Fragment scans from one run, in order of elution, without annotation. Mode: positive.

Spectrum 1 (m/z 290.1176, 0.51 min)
#m/z;RelativeIntensity
200.0851;100
290.1181;41
141.0118;36
201.0888;28
244.0723;20
185.0619;13
286.0374;12
202.1020;10
269.0442;10
260.0484;10
231.0425;9
288.1570;8
181.0463;8
182.0844;7
171.0323;7
208.9081;7
116.0697;6
138.9683;6
140.0689;6
211.0828;6
277.1683;6
124.0068;6

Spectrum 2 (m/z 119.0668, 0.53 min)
#m/z;RelativeIntensity
109.0045;100
74.9515;42
96.9973;32

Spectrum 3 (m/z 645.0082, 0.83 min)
#m/z;RelativeIntensity
545.3245;100
246.0703;74
408.3498;70
513.1885;64
316.9388;62
404.8680;60
426.1679;60
212.9150;57
227.0114;55
425.1698;55
232.9164;45
485.0081;45
602.5043;45
358.9434;43
407.1677;43
602.0283;43
272.1067;40
602.8076;40
632.6130;40
228.9733;38
419.0328;38
336.6795;34

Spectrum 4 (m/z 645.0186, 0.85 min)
#m/z;RelativeIntensity
641.4938;100
567.3421;71
571.9475;71
251.0466;65
643.1724;54
576.4530;50
565.1927;44
604.0514;44
636.3103;44
448.1243;42
281.0533;40
442.9005;38
560.0821;38
634.7998;38
304.9718;37
603.0313;37
551.9749;35
565.4313;35
617.0530;35
542.8078;31

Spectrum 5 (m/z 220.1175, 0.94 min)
#m/z;RelativeIntensity
220.1154;100
90.0534;26
202.1088;25
103.0842;15
184.0975;14
142.0898;13
203.9980;13
161.0256;12
212.9572;11
87.0417;11
130.9968;9
215.9441;9
139.0758;8
178.9903;8
217.0906;8
98.0217;8
196.9448;7
197.0090;7
208.9638;7
87.0828;6
201.1405;6
218.1090;5

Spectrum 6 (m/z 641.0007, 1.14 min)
#m/z;RelativeIntensity
266.9947;100
525.8317;87
496.8228;82
520.6031;82
548.2277;78
581.9670;78
486.8611;73
543.7061;73
346.0768;69
602.0101;62
309.9982;60
458.2454;60
489.5367;60
560.9677;56
143.0696;53
267.1319;51
383.8786;44
466.9950;40
521.9941;40
575.7098;40
519.9811;38
637.0583;38

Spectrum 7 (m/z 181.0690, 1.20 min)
#m/z;RelativeIntensity
181.0711;100
97.9690;17
138.0661;15
157.9719;7
163.9406;6
95.9747;6
121.0625;6
141.9593;6
109.0405;5
123.0374;5
146.9979;5
129.9761;4
156.9700;4
170.9598;4
120.9777;4
136.0698;4
163.0607;4
177.9717;3

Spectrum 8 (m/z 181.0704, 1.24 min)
#m/z;RelativeIntensity
181.0715;100
138.0693;15
123.9632;11
79.0556;10
134.0829;9
163.1505;8
111.9680;8
134.9896;7
97.9680;6
159.9676;5

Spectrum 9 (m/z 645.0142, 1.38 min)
#m/z;RelativeIntensity
584.1826;100
623.9212;91
324.2714;86
299.0826;66
300.9780;66
457.9735;63
525.1674;60
250.9555;57
402.9254;54
560.0303;54
568.8929;54
464.8340;51
528.7639;51
602.0255;51
545.2305;49
409.1379;46
453.1837;46

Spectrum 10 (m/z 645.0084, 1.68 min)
#m/z;RelativeIntensity
275.8528;100
446.1770;81
437.0913;71
250.9418;64
352.9730;64
269.0310;55
372.7599;55
239.0241;52
620.9871;50
610.4073;48
588.1607;45
642.9349;45
501.2049;43
643.2418;43
539.9609;40

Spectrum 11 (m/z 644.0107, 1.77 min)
#m/z;RelativeIntensity
644.0102;100
641.0079;15
233.0809;12
395.9710;12
93.0662;11
541.9578;10
528.0879;10
586.8839;9
642.5000;9
437.9725;9
558.0450;8
511.7752;7
264.9382;7
493.2628;6
268.9277;6
405.9120;6
526.8979;6
397.0222;5
426.9984;5
517.0392;5
517.8282;5
546.9002;5

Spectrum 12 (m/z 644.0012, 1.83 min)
#m/z;RelativeIntensity
640.9933;100
282.8686;45
587.4396;44
602.0222;42
432.8653;38
572.0200;38
518.0061;36
575.0137;36
610.9950;36
539.7213;35
519.9644;31
303.0057;30
345.3870;30
420.4219;30
545.1956;29
245.9409;27
623.9680;27
447.9536;26
507.4663;26
459.9523;25
227.0868;23
477.6700;23

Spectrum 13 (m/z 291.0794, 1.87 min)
#m/z;RelativeIntensity
291.0807;100
289.0871;79
231.0835;19
133.0146;14
239.0854;12
177.0421;10
289.1849;10
195.0549;9
251.0767;9
233.0933;9
187.0614;8
265.0840;7
151.0295;7
190.9626;6
221.0530;6
149.0047;6
267.0665;6
275.9272;6
115.0064;5
176.9011;5
246.9757;5
247.1246;5

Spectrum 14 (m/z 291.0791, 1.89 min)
#m/z;RelativeIntensity
289.0875;100
291.0786;81
265.0915;13
251.0795;9
203.0665;9
284.8668;8
221.0674;7
226.0692;7
289.1760;7
197.0035;7
237.9000;6
133.0184;6
191.0198;6
224.0132;6
259.9585;6
97.9884;5
76.0158;5
287.9149;5
178.0441;5
226.1078;5
195.0512;5
241.0316;5

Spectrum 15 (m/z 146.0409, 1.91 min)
#m/z;RelativeIntensity
146.0387;100
133.0333;93
126.0452;53
142.0383;40
114.9704;19
122.0201;19
123.9588;17
102.0227;16
122.0399;16
116.9672;14
133.0131;14

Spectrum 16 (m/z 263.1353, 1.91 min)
#m/z;RelativeIntensity
261.1297;100
263.1345;40
114.0564;3
230.2692;3
253.9730;3
205.9977;2
234.9376;2
202.8563;2
177.0645;2

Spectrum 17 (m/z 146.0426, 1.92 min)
#m/z;RelativeIntensity
146.0421;100
133.0329;47
126.0451;47
100.0299;26
114.9737;18
120.0308;16
113.0355;13
132.0396;13
122.0377;13
142.0240;11
123.0412;10
88.0242;10
84.9590;9

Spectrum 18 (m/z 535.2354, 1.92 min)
#m/z;RelativeIntensity
297.0924;100
261.1322;32
298.0932;15
291.0765;14
451.8603;11
470.9168;11
377.2229;9
262.1308;9
192.8939;9
387.1105;9
449.7969;8
193.0482;8
109.0659;8
380.8035;8
236.1283;7
509.7200;7
483.0676;7
97.0320;7
306.0737;7
370.8839;7
360.1656;6
253.0947;6

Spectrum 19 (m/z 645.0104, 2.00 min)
#m/z;RelativeIntensity
645.0167;100
465.9781;35
475.4709;35
126.0424;29
574.7740;29
363.9508;27
188.0602;26
537.1264;26
599.1378;26
441.2624;25
487.7993;25
460.2034;24
641.5148;23
475.9855;22
525.9850;21
547.7238;21
599.0915;21
463.9854;20
551.0089;20
364.9511;19
479.0951;19
597.2453;19

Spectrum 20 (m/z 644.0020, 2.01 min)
#m/z;RelativeIntensity
192.9990;100
489.9814;77
640.9837;77
288.1911;75
338.9482;70
635.0361;68
535.2195;66
516.1327;58
103.0506;55
369.9835;55
607.0787;55
229.0930;53
608.5475;53
312.9075;51
351.9822;49
539.2096;49
533.9620;47
568.8770;47
604.0285;47
255.0032;45
307.0482;43
309.9497;43

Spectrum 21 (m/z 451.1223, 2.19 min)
#m/z;RelativeIntensity
451.1213;100
331.1711;11
429.0058;9
354.9135;8
81.0317;7
293.9983;6
209.0780;5
193.0680;5
276.1936;5
312.0761;5
161.0005;5
287.1451;5
219.0486;5
308.9360;5
266.1071;4
335.0712;4
223.0751;4
354.1537;4
402.8968;4
313.3815;4

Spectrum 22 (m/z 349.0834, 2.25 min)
#m/z;RelativeIntensity
349.0861;100
291.0746;27
233.0763;14
189.0430;14
195.0515;14
177.0399;13
193.0380;12
159.0380;11
207.0491;9
264.0379;9
221.0813;9
265.0970;8
347.1583;8
206.0214;8
227.2056;8
181.0219;7
293.0704;7
333.2737;7
347.0936;7
202.9809;7
258.9711;7
115.0058;6

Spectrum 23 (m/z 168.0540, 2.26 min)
#m/z;RelativeIntensity
168.0545;100
126.0434;16
148.0577;9
155.0458;9
139.0500;8
84.9585;5
163.8781;5
163.0280;4
125.9867;4
120.0291;3
157.0969;3
117.0378;3
131.9642;3
119.0036;2
146.0409;2
143.0034;2
108.0294;2
111.0695;2
123.0948;2
144.9934;2
100.9880;1
143.9998;1

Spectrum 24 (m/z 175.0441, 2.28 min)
#m/z;RelativeIntensity
175.0443;100
155.0481;11
126.0434;9
146.0413;8
169.9493;6
133.9694;5
152.0370;5
145.0647;4
159.0040;4
169.0009;4
133.9291;3
167.9932;3
126.9556;3
135.9448;3
150.0139;3
114.9660;2

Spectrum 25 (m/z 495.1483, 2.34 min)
#m/z;RelativeIntensity
495.1489;100
180.1039;19
375.1996;11
363.0601;5
337.2109;5
362.0802;4
158.1178;4
186.0856;4
376.0782;4
227.0237;3
329.0532;3
460.3897;3
273.1051;3
286.8005;3
142.9326;3
395.2357;3
269.0726;3
371.1728;3
171.0605;3
174.9953;3
243.1832;3
461.1471;3

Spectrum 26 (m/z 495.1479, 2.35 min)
#m/z;RelativeIntensity
495.1476;100
180.0990;15
397.7039;4
200.1360;4
377.2104;4
427.1211;4
215.0942;3
276.8912;3
361.1493;3
486.6616;3
300.1470;3
142.9411;3
447.0616;3
101.0553;3
299.0986;3
198.1102;3
331.2232;3
393.0299;3
416.1965;3
247.1270;2
341.1743;2
393.2280;2

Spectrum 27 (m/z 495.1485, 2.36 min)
#m/z;RelativeIntensity
495.1509;100
375.1984;12
328.1472;5
493.1549;5
458.4531;4
228.9727;4
290.0251;4
121.0157;4
229.0708;4
415.1763;4
131.0064;4
359.6824;4
389.1485;4
82.0406;3
321.9895;3
248.0721;3
389.3523;3
488.9591;3
171.0261;3
461.1422;3
492.0484;3
355.2169;3

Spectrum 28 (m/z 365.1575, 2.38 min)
#m/z;RelativeIntensity
365.1573;100
363.1634;29
363.1250;5
182.0813;3
275.1142;3
248.9152;3
185.0500;3
284.1009;3
348.2014;3
303.1190;2
171.8418;2
262.0885;2
295.0225;2
208.7752;2
339.8572;2
125.0586;2
325.9638;2
214.7649;2
317.0611;2
164.0707;2
303.0348;2
318.1230;2

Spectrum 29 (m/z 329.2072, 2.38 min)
#m/z;RelativeIntensity
133.0856;100
327.2011;92
89.0592;84
177.1121;31
221.1378;9
134.0905;9
283.1742;9
239.1497;7
178.1139;5
90.0621;5
195.1229;5
329.2054;5
107.0693;4
87.0438;2
284.1768;2
131.0683;2

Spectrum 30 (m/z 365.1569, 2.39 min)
#m/z;RelativeIntensity
363.1626;100
365.1582;72
305.1586;13

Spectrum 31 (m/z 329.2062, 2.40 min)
#m/z;RelativeIntensity
133.0858;100
327.2009;93
89.0592;88
177.1122;39
134.0890;9
221.1389;9
239.1497;8
178.1158;7
90.0634;6
283.1742;6
107.0694;3
131.0681;2
329.2057;2

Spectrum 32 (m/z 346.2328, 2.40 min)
#m/z;RelativeIntensity
327.2010;100
133.0858;40
89.0591;38
328.2049;26
177.1114;17
344.2278;6
329.2079;6
221.1373;5
283.1747;4
239.1487;3
134.0897;3

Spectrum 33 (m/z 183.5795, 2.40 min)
#m/z;RelativeIntensity
161.0641;100
139.0501;31
126.0438;27
181.0363;22
163.0283;21
145.0163;20
148.0578;19
141.9551;16
135.0480;15
97.9680;9
131.9762;7
159.9684;7
160.9722;7
155.0347;6
162.0678;5
137.0060;5
113.0306;5
125.0716;5
147.0498;4
146.0193;4

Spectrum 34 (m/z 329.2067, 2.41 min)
#m/z;RelativeIntensity
327.2013;100
133.0858;98
89.0595;98
177.1126;40
283.1743;7
221.1381;7
134.0900;6
90.0627;6
239.1504;5
107.0684;4
87.0435;3
329.2068;3
284.1798;3
178.1147;3
195.1224;3

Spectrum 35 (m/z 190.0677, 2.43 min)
#m/z;RelativeIntensity
190.0681;100
161.0639;38
139.0507;9
126.0431;7
148.0549;7
163.0280;5
135.0497;4
177.0400;4
168.0508;4
145.0188;3
95.0238;2
181.0337;2
187.8286;2
116.9618;2
147.0364;2
177.0642;2
178.9993;2
183.9477;2
127.0094;1
144.0418;1
167.9777;1
122.0170;1

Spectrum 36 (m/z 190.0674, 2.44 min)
#m/z;RelativeIntensity
190.0676;100
161.0637;45
148.0581;21
126.0424;17
168.0548;16
139.0525;14
181.0358;9
181.0649;7
162.0672;7
137.9903;6
152.0580;6
146.0437;5
139.0343;5
144.0442;5
159.0367;5
167.9804;5
126.9492;5
131.9763;5
182.0427;4
87.0598;3
139.9846;3
121.9745;3

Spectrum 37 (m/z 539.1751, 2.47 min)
#m/z;RelativeIntensity
539.1755;100
419.2233;12
439.2416;4
250.9982;3
235.0701;3
287.1527;3
537.1954;3
420.2203;3
143.0400;2
360.9593;2
265.1376;2
325.1122;2
124.9984;2
142.9398;2
195.0553;2
465.1223;2
259.0853;2
437.2478;2
536.2660;2
415.0871;2
419.1476;2
460.2365;2

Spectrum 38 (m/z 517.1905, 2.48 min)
#m/z;RelativeIntensity
437.2367;100
438.2403;19
439.2190;15
295.9757;11
223.0473;9
355.0631;9
105.0322;9
182.0756;8
400.0766;8
421.6630;8
353.1292;8
459.5337;8
469.1081;8
119.1428;7
276.0649;7
118.0868;7
230.9470;7
373.1978;7
385.1340;7
514.2521;7
133.0494;6
467.2790;6

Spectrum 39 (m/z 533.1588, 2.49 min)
#m/z;RelativeIntensity
437.2376;100
438.2383;19
409.1747;12
207.0562;10
220.9509;8
512.1580;7
268.9897;7
350.1956;7
452.2427;7
201.0110;6
319.0390;6
171.0077;6
345.9953;6
477.0562;6
530.2219;6
411.9891;5
332.8250;5
366.0031;5
492.0904;5
516.1276;5
456.9716;5
489.0397;5

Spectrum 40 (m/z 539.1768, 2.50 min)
#m/z;RelativeIntensity
539.1759;100
419.2239;15
353.1500;9
523.2521;8
437.2508;8
331.6920;7
158.0132;7
180.1072;6
138.0520;6
394.8817;5
151.0158;5
420.2424;5
495.1735;5
266.0693;4
371.1725;4
382.1050;4
421.3408;4
439.2375;4
474.8795;4
273.0972;4
425.1530;4
508.0312;4

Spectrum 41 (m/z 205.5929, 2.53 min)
#m/z;RelativeIntensity
183.0774;100
161.0653;90
139.0529;54
163.0280;31
148.0571;25
181.0381;25
145.0186;22
126.0440;19
189.0420;12
184.0787;11
174.0685;6
122.0812;5
138.0590;5
177.0220;5
104.0307;5
182.0067;5
167.9727;5
99.9860;5
189.9970;5
168.0690;4
130.9599;4
196.0876;4

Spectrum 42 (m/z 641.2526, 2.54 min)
#m/z;RelativeIntensity
371.2274;100
133.0859;21
372.2303;16
89.0594;14
271.0304;12
177.1117;8
156.0110;8
221.1409;4
373.2317;3
134.0904;2

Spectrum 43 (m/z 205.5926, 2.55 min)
#m/z;RelativeIntensity
183.0785;100
161.0653;72
163.0264;40
181.0363;22
145.0176;16
126.0464;14
189.0430;11
139.0500;9
156.0138;7
160.0592;7
117.0318;6
184.0766;6
82.9768;5
148.0541;5
165.1120;5
188.9517;5
187.0342;4

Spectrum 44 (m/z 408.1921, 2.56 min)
#m/z;RelativeIntensity
408.1918;100
349.1833;55
350.1867;8

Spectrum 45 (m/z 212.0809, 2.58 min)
#m/z;RelativeIntensity
212.0808;100
183.0767;26
161.0645;21
139.0519;11
148.0581;6
174.0738;5
152.0601;5
126.0436;4
177.0585;3
207.0542;3
190.0652;3
189.0475;3
181.0367;2
145.0186;2
169.0524;2
195.1227;2
117.0398;2
163.0292;2
182.0557;2
163.0595;2
146.0417;1
98.9732;1

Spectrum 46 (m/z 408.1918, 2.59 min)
#m/z;RelativeIntensity
408.1922;100
349.1832;58
350.1859;9

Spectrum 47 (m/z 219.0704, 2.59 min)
#m/z;RelativeIntensity
219.0703;100
190.0682;30
168.0538;29
161.0642;8
146.0429;8
159.0497;7
139.0505;4
116.0215;4
172.9547;3
189.0424;3
154.0247;3
87.0454;3
176.9049;3
181.0621;3
126.0891;3
146.9591;3
152.0591;3
157.9736;3
195.0524;3
196.0711;3
203.0582;3
207.0530;3

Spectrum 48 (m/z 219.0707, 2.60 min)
#m/z;RelativeIntensity
219.0704;100
146.0423;21
190.0679;15
168.0522;11
161.0660;10
139.0511;10
177.0447;10
155.0455;9
205.0193;7
169.0538;6
134.0289;5
111.0808;5
179.0194;5
190.0414;5
181.0631;4
190.0059;4
86.9568;4
126.0420;4
215.0276;4
80.9477;4
81.0642;4
167.0264;4

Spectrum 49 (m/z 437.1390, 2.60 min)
#m/z;RelativeIntensity
437.1370;100
435.2179;22
379.1258;12
247.0846;9
283.1020;8
221.0705;7
408.1211;6
329.6779;6
346.1451;6
203.0680;6
336.0989;6
181.0441;5
294.0658;5
320.0740;5
265.0987;5
375.1315;5
204.0747;5
209.1087;4
239.0743;4
362.9292;4
379.1779;4
393.2282;4

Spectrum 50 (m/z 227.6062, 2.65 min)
#m/z;RelativeIntensity
205.0909;100
161.0646;47
163.0283;40
183.0793;38
207.0544;36
189.0420;21
145.0167;17
139.0513;14
181.0380;14
225.0642;11
174.0728;7
206.0930;6
208.0581;6
180.1010;6
164.0309;5
148.0575;5
117.0368;4
119.0008;4
196.0858;4
160.0569;4
184.0795;4
126.0440;3

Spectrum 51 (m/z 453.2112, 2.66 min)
#m/z;RelativeIntensity
451.2150;100
393.2093;12
453.2131;10
394.2137;2

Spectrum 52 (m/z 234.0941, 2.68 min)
#m/z;RelativeIntensity
234.0941;100
161.0655;24
183.0778;20
205.0912;18
139.0517;8
196.0868;5
207.0546;5
181.0633;4
148.0557;4
163.0257;4
177.0616;4
152.0582;4
168.0518;3
212.0763;3
174.0732;3
145.0182;2
208.0571;2
182.0547;2
181.0398;2
117.0376;2
190.0698;2
195.0508;2

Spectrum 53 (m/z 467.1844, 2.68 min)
#m/z;RelativeIntensity
465.1937;100
467.1855;38
407.1889;18
349.1869;4
408.1900;3

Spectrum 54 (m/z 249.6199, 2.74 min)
#m/z;RelativeIntensity
227.1048;100
207.0531;44
161.0656;39
205.0929;39
189.0435;30
163.0288;23
183.0765;20
145.0168;20
233.0684;19
139.0521;15
181.0393;12
225.0667;9
218.0991;8
196.0836;8
174.0734;7
234.0687;5
161.0126;5
187.0240;5
228.1076;4

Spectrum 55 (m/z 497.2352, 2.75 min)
#m/z;RelativeIntensity
495.2421;100
497.2347;73
437.2367;13
438.2395;2

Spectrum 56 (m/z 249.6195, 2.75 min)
#m/z;RelativeIntensity
227.1048;100
161.0641;64
205.0909;60
207.0547;51
233.0701;38
183.0798;32
181.0388;21
163.0265;20
189.0444;19
145.0173;13
174.0742;13
148.0556;12
225.0659;11
228.1043;9
139.0513;9
196.0832;7
190.0484;6
218.0965;5
89.0606;4
231.0526;4
248.0430;4

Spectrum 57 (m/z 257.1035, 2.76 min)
#m/z;RelativeIntensity
257.1026;100
204.0710;24
249.0419;21
161.0650;17
182.0599;16
183.0781;15
148.0374;14
147.0323;13
89.0572;12
179.0005;11
233.0715;11
221.0679;9
138.0321;9
233.0515;8
146.9736;8
160.0462;8
220.0303;8
231.0304;8
174.0739;7
143.9881;7
205.0122;7
225.0628;7

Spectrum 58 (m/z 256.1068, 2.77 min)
#m/z;RelativeIntensity
256.1074;100
205.0899;17
161.0663;12
168.0532;12
227.1017;8
163.0280;8
147.0402;7
207.0539;6
183.0770;5
181.0608;5
152.0612;4
251.0814;4
218.0965;4
139.0515;4
146.0433;4
160.0413;3
234.0902;3
182.0650;3
233.0653;3
145.0179;3
155.0484;2
196.0879;2

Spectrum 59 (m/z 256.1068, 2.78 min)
#m/z;RelativeIntensity
256.1072;100
205.0912;24
227.1043;19
183.0796;16
161.0639;15
251.0798;11
168.0543;11
207.0528;8
155.0460;8
233.0700;7
152.0605;7
181.0385;7
146.0388;7
159.0470;7
177.0591;6
234.0938;6
181.0641;6
247.1058;6
175.0779;5
179.0005;5
174.0727;5
203.0744;5

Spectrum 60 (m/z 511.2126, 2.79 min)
#m/z;RelativeIntensity
509.2203;100
451.2156;16
511.2159;14
393.2090;4
452.2197;4

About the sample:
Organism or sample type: Homo sapiens
Instrument: maXis
Study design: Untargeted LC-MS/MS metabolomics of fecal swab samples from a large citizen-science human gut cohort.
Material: feces
Extract: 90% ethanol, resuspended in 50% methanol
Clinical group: unhealthy (not otherwise specified)
Project: AmericanGut3K dataset
Keywords: Fecal
MassIVE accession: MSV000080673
